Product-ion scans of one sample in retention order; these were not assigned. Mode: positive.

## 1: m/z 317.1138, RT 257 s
BEGIN PEAKS
77.0394 [0.03]
88.0388 [0.04]
91.0548 [0.06]
95.0522 [0.02]
95.0845 [0.02]
103.0530 [0.05]
105.0338 [0.55]
105.0693 [0.03]
107.0490 [0.03]
109.0384 [0.03]
131.0002 [0.02]
131.0489 [0.05]
139.0495 [0.02]
149.0594 [1.00]
150.0626 [0.08]
165.1319 [0.02]
168.0774 [0.03]
183.0929 [0.10]
193.1205 [0.02]
209.0728 [0.02]
211.0878 [0.09]
257.0920 [0.14]
END PEAKS

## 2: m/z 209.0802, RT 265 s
BEGIN PEAKS
70.0667 [0.03]
98.0615 [0.03]
109.0110 [0.03]
110.0177 [0.03]
114.0920 [0.03]
122.0070 [0.03]
124.0220 [0.10]
135.0137 [0.16]
136.0205 [0.07]
138.1274 [0.03]
149.0130 [0.02]
149.0617 [0.02]
165.9768 [0.22]
166.9816 [0.03]
167.9937 [1.00]
168.9952 [0.06]
194.0093 [0.16]
END PEAKS

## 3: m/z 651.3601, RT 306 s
BEGIN PEAKS
70.0664 [0.07]
147.0755 [0.06]
213.1233 [0.17]
227.1006 [0.23]
229.1530 [0.05]
230.1130 [0.04]
244.1264 [0.07]
245.1101 [0.03]
262.1786 [0.03]
280.1924 [0.18]
290.1732 [0.04]
303.1101 [0.05]
308.1855 [1.00]
309.1888 [0.19]
310.1925 [0.04]
337.1033 [0.29]
338.1086 [0.05]
389.2432 [0.05]
407.2550 [0.17]
408.2538 [0.05]
518.2859 [0.06]
536.2945 [0.08]
END PEAKS

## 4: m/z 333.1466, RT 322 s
BEGIN PEAKS
97.0664 [0.04]
105.0331 [0.46]
106.0384 [0.04]
127.0869 [0.05]
149.0598 [1.00]
150.0634 [0.22]
172.0267 [0.09]
172.0690 [0.07]
190.0374 [0.04]
208.0478 [0.05]
214.0838 [0.07]
237.0892 [0.04]
246.0930 [0.07]
END PEAKS

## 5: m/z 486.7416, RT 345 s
BEGIN PEAKS
97.0644 [0.04]
116.0715 [0.04]
120.0799 [0.04]
123.0409 [0.10]
139.0755 [0.04]
258.1074 [0.04]
267.1139 [0.04]
271.1316 [0.06]
276.1163 [0.16]
301.1461 [0.22]
303.1124 [0.05]
310.1479 [0.42]
311.1508 [0.04]
319.1537 [0.36]
319.6537 [0.18]
333.1516 [0.30]
333.6544 [0.17]
372.6748 [0.04]
381.6781 [1.00]
382.1791 [0.50]
382.6805 [0.11]
415.2152 [0.05]
END PEAKS

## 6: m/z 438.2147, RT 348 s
BEGIN PEAKS
70.0666 [0.46]
86.0970 [0.87]
116.0715 [0.32]
123.0407 [0.15]
228.0831 [0.16]
229.1536 [0.18]
237.0926 [0.14]
263.1833 [0.14]
276.1212 [0.16]
277.1092 [0.21]
286.1158 [0.18]
301.1423 [0.14]
308.0940 [0.29]
310.1494 [0.36]
326.1043 [0.54]
327.1047 [0.16]
333.1511 [1.00]
333.6524 [0.51]
381.6705 [0.14]
397.1544 [0.25]
415.1697 [0.54]
416.1728 [0.14]
END PEAKS

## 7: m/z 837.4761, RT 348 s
BEGIN PEAKS
155.0809 [0.09]
183.1498 [0.02]
229.1545 [0.46]
230.1572 [0.07]
252.1348 [0.04]
280.1909 [0.04]
286.1763 [0.18]
287.1797 [0.03]
308.1859 [0.22]
309.1896 [0.06]
337.2231 [0.10]
365.2185 [0.09]
383.2287 [1.00]
384.2317 [0.24]
385.2346 [0.02]
437.2444 [0.11]
438.2450 [0.03]
455.2540 [0.05]
530.2988 [0.03]
591.3167 [0.03]
609.3301 [0.03]
819.4635 [0.04]
END PEAKS

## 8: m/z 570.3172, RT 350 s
BEGIN PEAKS
70.0659 [0.12]
116.0700 [0.09]
120.0791 [0.03]
137.0600 [0.02]
147.1135 [0.03]
193.1223 [0.07]
209.0778 [0.02]
213.1203 [0.02]
229.1510 [0.03]
234.1868 [0.03]
250.1430 [0.02]
253.1040 [0.03]
262.1828 [0.05]
280.1909 [0.22]
281.1926 [0.04]
308.1851 [1.00]
309.1888 [0.26]
310.1878 [0.03]
319.1991 [0.04]
409.2406 [0.03]
552.3060 [0.08]
553.3054 [0.05]
END PEAKS

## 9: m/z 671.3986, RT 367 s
BEGIN PEAKS
97.0648 [0.04]
123.0421 [0.08]
123.0806 [0.05]
137.0542 [0.04]
157.0200 [0.05]
163.0740 [0.05]
181.0822 [0.07]
195.0988 [0.04]
209.0800 [0.04]
223.0930 [0.04]
251.1338 [0.09]
312.1876 [0.03]
337.1057 [0.05]
348.1897 [0.24]
349.1914 [0.08]
364.2184 [0.10]
461.2727 [0.94]
462.2768 [0.24]
558.3160 [0.07]
559.3140 [0.05]
574.3458 [0.06]
671.3997 [1.00]
END PEAKS

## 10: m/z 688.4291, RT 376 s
BEGIN PEAKS
70.0665 [0.24]
116.0707 [0.10]
123.0427 [0.10]
137.0562 [0.06]
181.0837 [0.05]
183.1487 [0.65]
184.1505 [0.09]
195.0986 [0.07]
211.1432 [0.52]
212.1461 [0.14]
222.1456 [0.09]
223.0928 [0.05]
229.1544 [0.65]
230.1537 [0.07]
237.1075 [0.05]
326.2068 [1.00]
327.2089 [0.26]
335.2338 [0.15]
336.2366 [0.08]
363.2258 [0.08]
460.2793 [0.69]
461.2833 [0.24]
END PEAKS

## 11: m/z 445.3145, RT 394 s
BEGIN PEAKS
97.0640 [0.02]
111.0428 [0.02]
121.0634 [0.04]
123.0413 [0.04]
156.0605 [0.02]
157.0170 [0.03]
175.0284 [0.04]
197.0789 [0.03]
209.0803 [0.04]
229.0759 [0.02]
248.0937 [0.05]
255.1185 [0.03]
266.1069 [0.04]
284.1204 [0.06]
302.1251 [0.06]
336.1873 [0.04]
362.1663 [0.03]
380.1739 [0.05]
398.1887 [0.04]
443.2194 [0.03]
445.3136 [1.00]
END PEAKS

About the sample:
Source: Homo sapiens
Instrument: maXis
Run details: material: milk feed; clinical group: preterm infant; method: C18 RP-UHPLC, positive mode, Bruker maXis
Dataset: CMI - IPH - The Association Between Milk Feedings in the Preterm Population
